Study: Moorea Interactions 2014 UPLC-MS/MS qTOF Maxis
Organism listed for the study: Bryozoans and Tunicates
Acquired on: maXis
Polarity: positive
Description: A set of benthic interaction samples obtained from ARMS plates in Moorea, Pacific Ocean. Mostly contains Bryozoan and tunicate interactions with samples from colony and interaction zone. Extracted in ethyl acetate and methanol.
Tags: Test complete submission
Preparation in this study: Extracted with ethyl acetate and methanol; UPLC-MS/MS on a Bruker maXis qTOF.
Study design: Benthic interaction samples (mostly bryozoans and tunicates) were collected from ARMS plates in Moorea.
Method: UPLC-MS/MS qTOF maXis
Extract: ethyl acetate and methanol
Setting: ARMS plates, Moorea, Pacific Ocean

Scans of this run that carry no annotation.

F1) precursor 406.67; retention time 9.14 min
1) 64.59	49
2) 86.47	39
3) 104.92	39
4) 110.96	47
5) 125.96	52
6) 136.93	54
7) 142.88	50
8) 182.73	54
9) 184.83	49
10) 200.72	48
11) 207.45	43
12) 221.61	45
13) 233.79	48
14) 236.69	48
15) 276.77	51
16) 294.70	39
17) 304.70	55
18) 306.74	42
19) 312.69	48
20) 330.67	50
21) 336.75	43
22) 352.57	47
23) 385.71	51
24) 388.73	41
25) 404.55	48
26) 404.66	43
27) 406.60	100
28) 406.71	58

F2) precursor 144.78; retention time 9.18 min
1) 103.81	100
2) 105.80	43
3) 121.79	82
4) 123.79	85
5) 131.77	43
6) 133.77	30

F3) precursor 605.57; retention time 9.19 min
1) 207.84	22
2) 216.82	20
3) 231.52	19
4) 234.80	27
5) 247.79	20
6) 257.78	25
7) 258.78	33
8) 262.75	21
9) 266.79	17
10) 275.77	70
11) 303.72	22
12) 303.73	18
13) 321.71	78
14) 322.71	17
15) 335.70	36
16) 363.65	31
17) 382.64	18
18) 433.67	45
19) 435.53	16
20) 493.60	17
21) 494.60	18
22) 544.56	24
23) 545.65	21
24) 601.68	33
25) 602.65	20
26) 603.54	18
27) 605.57	100
28) 605.66	22

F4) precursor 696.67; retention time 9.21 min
1) 104.92	4
2) 122.87	4
3) 147.80	4
4) 161.84	4
5) 207.59	4
6) 214.35	6
7) 226.63	11
8) 234.80	5
9) 234.90	4
10) 270.80	4
11) 289.14	5
12) 359.81	100
13) 359.87	5
14) 360.81	27
15) 376.73	4
16) 382.61	4
17) 485.66	5
18) 534.57	4
19) 557.74	5
20) 573.66	4
21) 600.10	5
22) 694.51	5

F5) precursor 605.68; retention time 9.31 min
1) 122.64	11
2) 138.83	12
3) 148.92	20
4) 193.40	12
5) 216.82	12
6) 226.63	16
7) 235.79	13
8) 264.78	12
9) 276.77	12
10) 297.12	13
11) 299.86	64
12) 300.87	23
13) 321.71	89
14) 327.85	28
15) 328.85	12
16) 329.65	12
17) 335.70	11
18) 364.73	14
19) 364.78	13
20) 377.74	12
21) 392.71	11
22) 433.67	16
23) 564.36	12
24) 601.20	17
25) 601.61	13
26) 602.60	18
27) 605.57	100
28) 605.68	81

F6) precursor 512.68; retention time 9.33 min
1) 122.90	9
2) 122.94	9
3) 164.81	10
4) 167.81	8
5) 171.87	9
6) 227.91	9
7) 230.61	10
8) 255.90	53
9) 256.90	11
10) 259.76	11
11) 260.52	9
12) 282.86	29
13) 284.87	9
14) 284.90	8
15) 309.76	9
16) 342.94	10
17) 373.65	10
18) 397.64	11
19) 405.59	11
20) 442.63	9
21) 454.74	10
22) 470.42	9
23) 479.83	10
24) 508.57	8
25) 510.68	8
26) 510.74	8
27) 512.68	100
28) 512.77	11

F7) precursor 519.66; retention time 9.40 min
1) 50.35	16
2) 98.37	17
3) 108.94	17
4) 117.95	23
5) 132.91	20
6) 134.86	16
7) 150.86	18
8) 156.02	16
9) 171.79	24
10) 180.86	28
11) 190.84	40
12) 194.83	17
13) 224.08	16
14) 224.37	16
15) 235.76	18
16) 235.80	18
17) 235.82	19
18) 249.79	100
19) 250.79	45
20) 277.74	26
21) 295.73	17
22) 296.75	22
23) 407.69	18
24) 447.45	16
25) 455.22	18
26) 516.68	17
27) 519.61	23
28) 519.66	20

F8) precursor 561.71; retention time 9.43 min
1) 85.92	17
2) 99.68	19
3) 109.94	18
4) 120.92	15
5) 198.86	30
6) 226.63	25
7) 255.90	100
8) 256.91	33
9) 278.73	16
10) 281.82	19
11) 283.89	41
12) 284.90	27
13) 348.41	20
14) 388.69	15
15) 389.75	24
16) 434.21	16
17) 454.77	16
18) 469.89	17
19) 486.72	15
20) 523.59	16
21) 557.69	16
22) 558.48	15
23) 558.59	22
24) 558.65	19
25) 558.73	36
26) 559.61	20
27) 561.66	22
28) 561.72	23

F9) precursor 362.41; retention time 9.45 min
1) 48.02	24
2) 58.96	16
3) 69.64	19
4) 92.84	13
5) 118.93	38
6) 148.91	18
7) 156.98	20
8) 158.74	84
9) 159.58	16
10) 171.09	10
11) 200.87	21
12) 204.79	25
13) 207.81	5
14) 226.63	22
15) 242.75	21
16) 250.77	22
17) 250.82	32
18) 302.76	30
19) 358.70	20
20) 360.68	74
21) 360.71	27
22) 360.76	100
23) 362.65	49
24) 362.69	27
25) 362.77	28

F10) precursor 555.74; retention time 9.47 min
1) 96.98	4
2) 132.56	4
3) 210.91	5
4) 214.10	5
5) 224.92	4
6) 232.87	4
7) 282.86	45
8) 283.86	25
9) 284.89	4
10) 310.58	4
11) 310.85	100
12) 311.85	17
13) 312.86	4
14) 351.11	4
15) 552.23	5
16) 554.08	4
17) 555.74	19

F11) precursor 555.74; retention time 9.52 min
1) 282.86	66
2) 283.86	12
3) 310.85	100
4) 311.85	23
5) 555.74	18

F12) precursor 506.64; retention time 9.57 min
1) 60.25	17
2) 122.86	17
3) 139.98	21
4) 161.32	18
5) 162.22	19
6) 164.87	17
7) 181.04	19
8) 209.91	17
9) 257.73	20
10) 258.45	17
11) 276.75	20
12) 280.70	27
13) 320.72	19
14) 329.78	17
15) 336.75	24
16) 358.74	17
17) 388.73	17
18) 392.66	23
19) 393.55	18
20) 394.68	48
21) 395.68	17
22) 396.70	22
23) 421.62	19
24) 504.62	39
25) 504.67	17
26) 506.60	24
27) 506.64	100
28) 506.73	19

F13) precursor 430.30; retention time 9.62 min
1) 46.64	14
2) 54.93	13
3) 120.93	16
4) 122.87	14
5) 151.35	20
6) 158.74	85
7) 196.87	15
8) 219.05	14
9) 226.59	18
10) 226.63	100
11) 237.82	14
12) 264.78	17
13) 288.77	14
14) 293.74	14
15) 295.15	16
16) 312.86	18
17) 340.92	15
18) 362.63	14
19) 362.66	15
20) 366.73	13
21) 366.77	15
22) 370.80	18
23) 426.81	18
24) 428.57	25
25) 428.62	17
26) 428.67	16
27) 428.76	14
28) 430.65	20

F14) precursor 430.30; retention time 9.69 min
1) 63.42	28
2) 90.85	48
3) 143.49	37
4) 148.81	40
5) 154.90	54
6) 158.74	72
7) 159.74	35
8) 178.89	35
9) 190.87	27
10) 202.82	54
11) 211.73	34
12) 226.49	49
13) 226.63	73
14) 279.67	36
15) 310.85	28
16) 316.58	40
17) 325.64	42
18) 328.69	33
19) 360.71	46
20) 361.72	47
21) 372.70	41
22) 374.69	30
23) 374.75	55
24) 392.78	15
25) 428.61	32
26) 428.65	15
27) 428.71	100
28) 430.64	32

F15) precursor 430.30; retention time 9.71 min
1) 83.36	22
2) 122.86	20
3) 144.90	28
4) 158.74	100
5) 188.82	18
6) 190.81	21
7) 226.63	28
8) 228.75	15
9) 250.72	21
10) 251.06	11
11) 256.89	16
12) 259.97	16
13) 267.60	16
14) 291.07	18
15) 300.72	18
16) 310.86	57
17) 312.64	25
18) 313.86	27
19) 318.71	16
20) 331.74	16
21) 371.67	21
22) 371.75	22
23) 373.71	16
24) 374.72	23
25) 426.68	16
26) 428.59	20
27) 428.63	14

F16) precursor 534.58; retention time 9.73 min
1) 96.97	46
2) 100.92	40
3) 104.92	51
4) 107.96	51
5) 150.93	42
6) 162.87	42
7) 190.89	43
8) 190.91	79
9) 226.63	67
10) 264.81	85
11) 265.80	39
12) 267.81	44
13) 268.76	47
14) 276.83	42
15) 277.84	40
16) 279.88	48
17) 312.77	58
18) 338.76	39
19) 359.72	42
20) 459.77	43
21) 472.69	100
22) 514.68	42
23) 516.52	47
24) 530.69	52
25) 531.62	39
26) 532.62	87
27) 532.70	58
28) 534.53	62

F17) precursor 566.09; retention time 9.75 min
1) 75.03	12
2) 94.62	11
3) 106.93	12
4) 142.74	12
5) 152.95	11
6) 158.74	48
7) 204.87	13
8) 207.84	10
9) 226.63	100
10) 236.79	11
11) 236.83	11
12) 255.90	13
13) 273.77	11
14) 274.77	12
15) 294.70	15
16) 310.69	10
17) 337.72	11
18) 395.72	12
19) 410.66	10
20) 518.78	10
21) 532.61	14
22) 559.58	12
23) 562.39	11
24) 562.58	25
25) 563.46	12
26) 563.57	15
27) 563.64	12
28) 564.55	13

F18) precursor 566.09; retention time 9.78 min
1) 46.21	13
2) 122.94	11
3) 158.75	22
4) 207.85	11
5) 226.63	100
6) 227.63	16
7) 233.25	12
8) 235.82	11
9) 294.52	23
10) 308.79	11
11) 317.88	12
12) 321.53	13
13) 362.41	24
14) 363.41	11
15) 392.83	12
16) 431.31	12
17) 464.71	13
18) 498.20	18
19) 499.60	11
20) 505.80	12
21) 561.65	11
22) 562.58	48
23) 562.64	22
24) 563.05	11
25) 563.58	15
26) 564.53	11
27) 564.57	18
28) 566.43	11

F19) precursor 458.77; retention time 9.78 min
1) 120.79	16
2) 126.93	20
3) 133.90	22
4) 156.80	21
5) 162.71	11
6) 168.85	16
7) 172.77	16
8) 180.82	17
9) 182.49	17
10) 192.82	15
11) 212.75	12
12) 221.54	12
13) 239.93	16
14) 258.80	23
15) 265.91	15
16) 290.67	17
17) 326.37	16
18) 390.80	19
19) 422.25	19
20) 428.95	12
21) 444.74	22
22) 455.63	15
23) 456.67	23
24) 456.75	56
25) 458.62	11
26) 458.66	16
27) 458.69	30
28) 458.77	100

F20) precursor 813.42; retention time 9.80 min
1) 124.19	19
2) 129.97	17
3) 146.77	17
4) 147.90	18
5) 158.74	18
6) 161.89	16
7) 183.81	83
8) 225.70	19
9) 226.64	32
10) 309.66	21
11) 310.70	18
12) 331.73	17
13) 379.64	22
14) 465.68	18
15) 488.18	20
16) 541.19	17
17) 631.60	27
18) 741.46	17
19) 745.44	33
20) 754.43	74
21) 755.44	40
22) 809.38	35
23) 809.46	22
24) 810.37	32
25) 810.45	25
26) 811.40	16
27) 811.81	18
28) 813.42	100

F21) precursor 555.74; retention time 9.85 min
1) 54.44	6
2) 128.65	5
3) 139.25	5
4) 151.11	4
5) 179.55	4
6) 181.40	4
7) 195.06	5
8) 216.62	10
9) 241.92	5
10) 269.90	5
11) 270.89	6
12) 282.86	49
13) 283.87	5
14) 296.86	4
15) 296.88	5
16) 310.85	100
17) 311.86	20
18) 324.85	5
19) 379.75	4
20) 402.76	4
21) 470.44	5
22) 482.57	4
23) 552.49	5
24) 553.46	6
25) 553.68	16
26) 553.76	25
27) 555.69	4
28) 555.74	18

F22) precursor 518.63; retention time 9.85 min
1) 140.21	11
2) 140.85	10
3) 158.74	11
4) 180.83	11
5) 215.38	10
6) 216.62	11
7) 221.73	12
8) 278.32	11
9) 295.72	10
10) 302.38	13
11) 344.70	12
12) 361.75	12
13) 406.66	34
14) 406.72	12
15) 407.67	16
16) 420.61	10
17) 446.66	11
18) 452.47	10
19) 455.76	10
20) 514.72	24
21) 515.65	15
22) 515.69	16
23) 516.62	22
24) 516.68	14
25) 516.74	24
26) 518.52	13
27) 518.56	11
28) 518.63	100

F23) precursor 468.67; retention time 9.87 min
1) 46.22	35
2) 48.93	46
3) 115.89	44
4) 138.87	29
5) 170.77	40
6) 171.76	34
7) 171.87	75
8) 184.82	49
9) 188.75	45
10) 193.82	30
11) 201.77	38
12) 215.09	31
13) 238.82	33
14) 253.83	28
15) 274.36	48
16) 293.91	30
17) 328.71	29
18) 329.70	53
19) 352.73	28
20) 366.69	37
21) 367.88	33
22) 415.59	35
23) 465.58	29
24) 465.69	43
25) 466.71	32
26) 468.61	65
27) 468.66	100
28) 468.74	48

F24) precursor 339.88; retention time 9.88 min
1) 92.94	6
2) 115.94	16
3) 120.93	15
4) 136.94	13
5) 143.93	15
6) 158.86	9
7) 176.91	12
8) 227.91	12
9) 230.77	15
10) 309.99	2
11) 318.68	11
12) 336.95	7
13) 339.88	100
14) 339.91	10

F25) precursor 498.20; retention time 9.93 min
1) 48.39	22
2) 110.32	23
3) 111.60	17
4) 120.84	19
5) 146.88	22
6) 157.29	27
7) 158.34	21
8) 158.74	100
9) 174.48	30
10) 185.82	26
11) 226.63	49
12) 229.68	25
13) 232.74	20
14) 243.60	23
15) 250.05	20
16) 274.77	17
17) 294.74	23
18) 295.62	19
19) 308.73	18
20) 359.68	22
21) 366.39	21
22) 374.27	18
23) 403.25	28
24) 409.73	20
25) 495.64	26
26) 495.69	22
27) 496.61	17
28) 498.11	23

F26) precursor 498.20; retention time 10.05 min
1) 54.44	28
2) 80.42	29
3) 115.10	26
4) 147.34	29
5) 155.91	31
6) 158.74	100
7) 158.95	28
8) 180.83	29
9) 184.63	36
10) 188.77	26
11) 194.83	31
12) 220.13	26
13) 226.63	61
14) 248.76	27
15) 278.68	38
16) 292.76	31
17) 298.49	45
18) 310.85	27
19) 380.65	31
20) 413.68	28
21) 433.80	31
22) 442.54	38
23) 446.62	27
24) 471.08	36
25) 494.59	44
26) 494.80	31
27) 495.63	30
28) 496.12	62

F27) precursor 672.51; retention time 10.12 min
1) 67.65	14
2) 149.89	14
3) 156.86	15
4) 185.86	15
5) 187.48	16
6) 208.79	14
7) 226.63	14
8) 280.80	16
9) 320.41	16
10) 436.50	18
11) 436.68	14
12) 498.71	16
13) 511.78	14
14) 517.76	16
15) 532.77	17
16) 560.54	14
17) 668.56	14
18) 668.60	18
19) 668.75	17
20) 669.47	23
21) 669.51	26
22) 670.31	14
23) 670.50	25
24) 670.60	18
25) 670.62	21
26) 672.28	14
27) 672.51	100
28) 672.58	39

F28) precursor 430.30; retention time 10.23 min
1) 62.46	30
2) 90.84	23
3) 114.92	24
4) 122.86	25
5) 132.28	27
6) 145.59	27
7) 158.74	100
8) 164.87	24
9) 166.83	28
10) 190.91	22
11) 224.83	27
12) 225.73	31
13) 226.63	60
14) 262.18	25
15) 270.80	28
16) 276.82	21
17) 284.84	22
18) 310.86	30
19) 313.76	32
20) 348.71	27
21) 360.65	29
22) 362.69	25
23) 362.74	25
24) 374.68	27
25) 387.64	26
26) 400.43	23
27) 428.70	25
28) 430.65	79

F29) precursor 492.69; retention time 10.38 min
1) 57.69	13
2) 208.63	9
3) 222.81	13
4) 224.76	9
5) 226.65	11
6) 236.77	9
7) 268.76	17
8) 290.71	10
9) 298.45	8
10) 312.43	8
11) 354.67	8
12) 360.71	11
13) 363.80	10
14) 380.72	74
15) 381.72	19
16) 402.71	9
17) 430.69	10
18) 445.64	8
19) 472.67	8
20) 488.54	8
21) 488.62	9
22) 489.66	9
23) 489.72	8
24) 490.62	12
25) 490.63	13
26) 491.10	11
27) 492.61	9
28) 492.69	100

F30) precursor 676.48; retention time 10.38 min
1) 50.90	18
2) 93.22	25
3) 118.92	18
4) 138.95	22
5) 143.82	21
6) 149.38	19
7) 158.81	22
8) 190.76	20
9) 192.88	21
10) 214.80	18
11) 216.86	19
12) 222.78	27
13) 248.83	21
14) 307.75	21
15) 324.79	21
16) 353.76	21
17) 406.67	21
18) 449.80	19
19) 501.70	19
20) 502.69	24
21) 607.53	20
22) 618.60	19
23) 633.64	20
24) 672.42	19
25) 672.60	28
26) 674.53	35
27) 676.48	100
28) 676.54	57

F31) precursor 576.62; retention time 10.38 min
1) 72.94	12
2) 109.95	12
3) 122.87	11
4) 160.83	12
5) 191.84	13
6) 208.83	12
7) 220.88	11
8) 224.76	20
9) 234.79	11
10) 252.81	12
11) 253.83	10
12) 268.80	13
13) 282.58	11
14) 331.75	12
15) 336.76	10
16) 337.85	11
17) 446.14	12
18) 462.65	17
19) 506.61	13
20) 514.76	20
21) 560.72	13
22) 572.68	13
23) 573.56	12
24) 573.67	12
25) 574.61	26
26) 574.69	15
27) 576.57	10
28) 576.62	100

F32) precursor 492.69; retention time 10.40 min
1) 123.87	5
2) 135.91	6
3) 190.79	5
4) 194.45	5
5) 204.38	6
6) 206.86	7
7) 214.34	5
8) 268.76	27
9) 269.76	8
10) 277.95	5
11) 314.67	6
12) 336.76	6
13) 348.66	6
14) 350.03	6
15) 380.72	100
16) 380.81	5
17) 381.72	22
18) 382.73	11
19) 463.51	6
20) 488.62	6
21) 488.69	6
22) 489.62	7
23) 489.65	5
24) 490.68	5
25) 491.08	5
26) 492.58	7
27) 492.62	8
28) 492.68	59

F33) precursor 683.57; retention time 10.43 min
1) 46.50	18
2) 118.91	16
3) 120.79	17
4) 162.91	22
5) 163.78	17
6) 164.69	16
7) 167.50	16
8) 206.77	16
9) 206.85	17
10) 224.76	100
11) 226.64	15
12) 226.78	15
13) 235.79	16
14) 242.74	43
15) 243.74	32
16) 265.75	17
17) 282.74	17
18) 342.65	20
19) 430.69	17
20) 477.13	19
21) 494.55	17
22) 523.74	26
23) 541.72	30
24) 542.73	20
25) 679.56	17
26) 679.62	26
27) 681.62	18
28) 683.58	24

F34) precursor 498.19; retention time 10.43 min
1) 85.90	5
2) 108.95	6
3) 120.59	5
4) 138.95	7
5) 149.59	7
6) 158.74	38
7) 160.79	6
8) 171.23	6
9) 226.63	100
10) 227.64	6
11) 228.62	5
12) 270.40	5
13) 371.43	7
14) 382.72	5
15) 392.03	6
16) 394.65	6
17) 406.31	5
18) 439.05	5
19) 457.75	5
20) 466.61	6
21) 494.69	16
22) 494.86	5
23) 495.38	5
24) 495.56	7
25) 495.63	17
26) 496.13	7
27) 496.57	5
28) 496.65	8

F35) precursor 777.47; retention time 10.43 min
1) 135.92	19
2) 158.74	17
3) 163.78	13
4) 183.82	14
5) 208.83	13
6) 226.63	23
7) 232.56	14
8) 254.79	16
9) 306.86	22
10) 307.87	18
11) 319.70	27
12) 381.76	14
13) 386.74	100
14) 387.75	28
15) 388.74	18
16) 388.77	15
17) 391.73	46
18) 392.74	23
19) 448.52	13
20) 515.17	16
21) 562.64	13
22) 574.33	13
23) 773.50	18
24) 774.17	16
25) 774.43	21
26) 774.48	20
27) 775.44	33
28) 777.43	16

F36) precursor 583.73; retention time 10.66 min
1) 91.20	9
2) 126.70	13
3) 179.84	13
4) 180.64	12
5) 190.91	16
6) 232.99	10
7) 244.80	12
8) 262.82	15
9) 282.86	56
10) 283.86	19
11) 284.86	11
12) 297.88	9
13) 301.05	10
14) 308.49	10
15) 308.79	10
16) 310.71	15
17) 310.85	100
18) 311.86	27
19) 316.72	12
20) 330.72	15
21) 365.47	10
22) 424.02	13
23) 485.72	9
24) 497.71	9
25) 529.62	10
26) 574.39	12
27) 580.55	13
28) 583.73	42

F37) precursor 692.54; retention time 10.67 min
1) 178.86	13
2) 188.83	21
3) 204.86	11
4) 218.60	12
5) 295.84	18
6) 298.89	11
7) 311.82	15
8) 322.72	11
9) 360.84	17
10) 415.07	11
11) 416.63	11
12) 417.45	10
13) 470.29	16
14) 491.85	11
15) 537.83	10
16) 538.86	17
17) 620.55	13
18) 626.64	10
19) 627.60	12
20) 654.14	14
21) 686.72	11
22) 688.50	10
23) 688.54	13
24) 688.63	11
25) 689.56	13
26) 690.54	13
27) 692.55	100
28) 692.64	10

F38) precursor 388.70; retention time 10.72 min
1) 122.90	37
2) 132.90	30
3) 150.91	29
4) 153.30	33
5) 154.89	34
6) 160.83	39
7) 166.87	29
8) 167.54	27
9) 180.82	29
10) 193.84	29
11) 204.79	30
12) 239.51	38
13) 243.78	39
14) 275.72	40
15) 278.67	40
16) 282.75	31
17) 295.90	31
18) 303.64	23
19) 329.72	22
20) 330.71	29
21) 341.70	26
22) 346.74	28
23) 350.64	23
24) 386.66	53
25) 386.69	33
26) 386.70	29
27) 387.14	34
28) 388.70	100

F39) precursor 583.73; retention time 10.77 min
1) 77.24	7
2) 98.19	8
3) 116.09	6
4) 152.28	7
5) 152.88	6
6) 169.32	9
7) 184.69	6
8) 204.08	9
9) 215.13	7
10) 226.63	10
11) 242.58	7
12) 243.60	12
13) 252.78	7
14) 278.75	7
15) 281.13	7
16) 282.86	62
17) 283.81	7
18) 283.87	19
19) 310.85	100
20) 311.86	10
21) 378.65	8
22) 498.77	8
23) 546.09	7
24) 581.56	8
25) 581.75	19
26) 583.68	17
27) 583.73	18
28) 583.93	7

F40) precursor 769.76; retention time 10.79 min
1) 104.84	16
2) 136.48	17
3) 146.78	16
4) 158.74	29
5) 166.84	16
6) 174.87	19
7) 226.63	100
8) 240.31	17
9) 240.81	17
10) 264.71	17
11) 308.53	16
12) 338.80	16
13) 362.41	70
14) 363.41	25
15) 367.68	16
16) 381.62	16
17) 388.76	24
18) 430.30	35
19) 479.64	18
20) 479.68	18
21) 483.64	16
22) 493.56	16
23) 497.64	17
24) 582.75	16
25) 705.50	17
26) 766.55	21
27) 766.64	18
28) 769.53	22

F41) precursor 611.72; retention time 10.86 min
1) 139.84	22
2) 178.84	30
3) 186.78	23
4) 200.67	33
5) 222.77	26
6) 256.79	22
7) 270.58	32
8) 276.13	25
9) 282.86	51
10) 283.89	37
11) 308.89	27
12) 327.85	28
13) 355.84	24
14) 391.36	25
15) 406.49	23
16) 420.62	23
17) 427.67	22
18) 478.59	25
19) 499.75	26
20) 554.60	23
21) 568.57	22
22) 608.65	22
23) 609.55	31
24) 609.58	24
25) 610.02	29
26) 611.61	35
27) 611.73	100
28) 612.04	32

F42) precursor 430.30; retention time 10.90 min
1) 58.68	19
2) 83.34	14
3) 90.67	17
4) 122.91	17
5) 124.84	11
6) 146.88	14
7) 158.74	100
8) 178.81	20
9) 226.63	42
10) 232.82	12
11) 248.90	15
12) 266.71	13
13) 276.18	13
14) 290.71	15
15) 296.65	22
16) 310.85	15
17) 343.70	18
18) 348.06	15
19) 362.66	14
20) 370.73	15
21) 371.63	12
22) 383.32	12
23) 428.69	12
24) 428.72	12
25) 430.59	13
26) 430.62	13
27) 430.66	35
28) 430.70	27

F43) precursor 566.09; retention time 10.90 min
1) 61.09	7
2) 125.86	7
3) 140.70	7
4) 141.17	7
5) 158.74	64
6) 164.85	8
7) 169.40	8
8) 182.83	7
9) 226.24	7
10) 226.63	100
11) 246.29	7
12) 278.85	7
13) 282.86	36
14) 283.86	11
15) 283.89	33
16) 310.85	28
17) 311.89	14
18) 312.89	9
19) 316.71	8
20) 363.44	7
21) 375.45	9
22) 430.68	7
23) 532.63	8
24) 533.07	7
25) 535.57	8
26) 562.57	8
27) 563.58	7
28) 564.57	12

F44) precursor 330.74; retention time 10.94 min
1) 56.00	2
2) 126.90	16
3) 144.82	20
4) 151.55	18
5) 162.16	10
6) 208.78	24
7) 254.76	13
8) 330.69	17
9) 330.74	100

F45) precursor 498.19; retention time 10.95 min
1) 67.98	8
2) 72.66	9
3) 90.85	12
4) 108.77	10
5) 137.69	15
6) 146.46	9
7) 156.76	9
8) 158.74	100
9) 164.86	11
10) 215.97	11
11) 226.40	12
12) 226.63	58
13) 244.60	8
14) 244.81	9
15) 290.77	12
16) 308.65	8
17) 352.70	8
18) 370.63	10
19) 414.93	12
20) 453.62	10
21) 494.67	11
22) 495.14	9
23) 495.62	14
24) 495.65	19
25) 496.13	8
26) 496.48	8
27) 496.57	11
28) 496.69	10

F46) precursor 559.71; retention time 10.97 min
1) 90.85	4
2) 116.87	6
3) 163.85	5
4) 200.67	5
5) 226.63	7
6) 255.90	4
7) 302.69	5
8) 302.72	5
9) 310.85	6
10) 311.86	4
11) 317.72	4
12) 318.74	4
13) 320.71	4
14) 323.82	4
15) 334.83	4
16) 374.64	4
17) 468.50	4
18) 471.61	5
19) 485.61	4
20) 492.60	5
21) 539.42	4
22) 556.62	5
23) 556.69	10
24) 557.70	15
25) 559.53	5
26) 559.60	7
27) 559.71	100
28) 560.01	5

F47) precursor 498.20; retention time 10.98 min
1) 90.80	8
2) 90.85	8
3) 107.92	10
4) 108.41	9
5) 158.74	100
6) 161.07	8
7) 164.93	7
8) 226.63	27
9) 226.66	8
10) 227.63	7
11) 230.60	8
12) 252.91	8
13) 298.49	6
14) 303.88	8
15) 308.79	8
16) 309.76	9
17) 422.64	7
18) 434.59	7
19) 434.68	9
20) 462.58	10
21) 494.56	7
22) 495.41	9
23) 495.57	14
24) 495.62	16
25) 495.73	7
26) 495.86	8
27) 496.52	13
28) 496.65	8

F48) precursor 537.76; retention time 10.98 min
1) 94.95	5
2) 101.17	6
3) 115.25	4
4) 155.65	5
5) 172.26	6
6) 185.51	5
7) 197.49	6
8) 214.65	5
9) 219.00	5
10) 226.63	8
11) 242.25	5
12) 242.68	6
13) 246.91	5
14) 251.91	18
15) 255.90	7
16) 259.79	5
17) 263.26	5
18) 263.89	100
19) 263.94	6
20) 264.90	28
21) 281.88	26
22) 300.79	5
23) 301.88	5
24) 310.86	5
25) 424.65	5
26) 436.57	5
27) 478.59	6
28) 537.55	6

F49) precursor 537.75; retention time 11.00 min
1) 87.74	4
2) 94.96	4
3) 226.64	5
4) 251.91	13
5) 252.91	5
6) 255.89	5
7) 263.89	100
8) 264.90	20
9) 265.90	5
10) 281.88	20
11) 282.88	5
12) 310.85	6
13) 330.84	5
14) 501.77	6
15) 503.54	4
16) 534.52	6

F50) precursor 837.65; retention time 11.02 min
1) 81.56	15
2) 132.80	13
3) 149.88	13
4) 153.62	16
5) 206.81	16
6) 226.63	54
7) 276.74	15
8) 278.80	13
9) 294.52	23
10) 294.74	12
11) 334.84	14
12) 342.70	14
13) 362.41	97
14) 363.42	13
15) 402.65	11
16) 412.67	13
17) 430.30	100
18) 431.31	13
19) 452.62	15
20) 498.20	67
21) 567.09	11
22) 630.48	13
23) 690.55	12
24) 771.42	13
25) 772.43	11
26) 834.43	12
27) 835.38	14
28) 837.61	11

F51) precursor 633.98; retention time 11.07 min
1) 61.60	9
2) 98.73	7
3) 106.97	7
4) 112.25	6
5) 135.89	7
6) 155.20	6
7) 158.74	24
8) 163.85	7
9) 181.70	8
10) 193.42	7
11) 206.65	8
12) 217.59	8
13) 226.63	100
14) 238.75	7
15) 248.87	7
16) 252.79	8
17) 346.00	7
18) 349.71	7
19) 362.41	23
20) 376.67	7
21) 381.75	7
22) 450.59	7
23) 558.06	7
24) 562.71	11
25) 596.54	8
26) 630.59	9
27) 631.68	7
28) 633.97	9
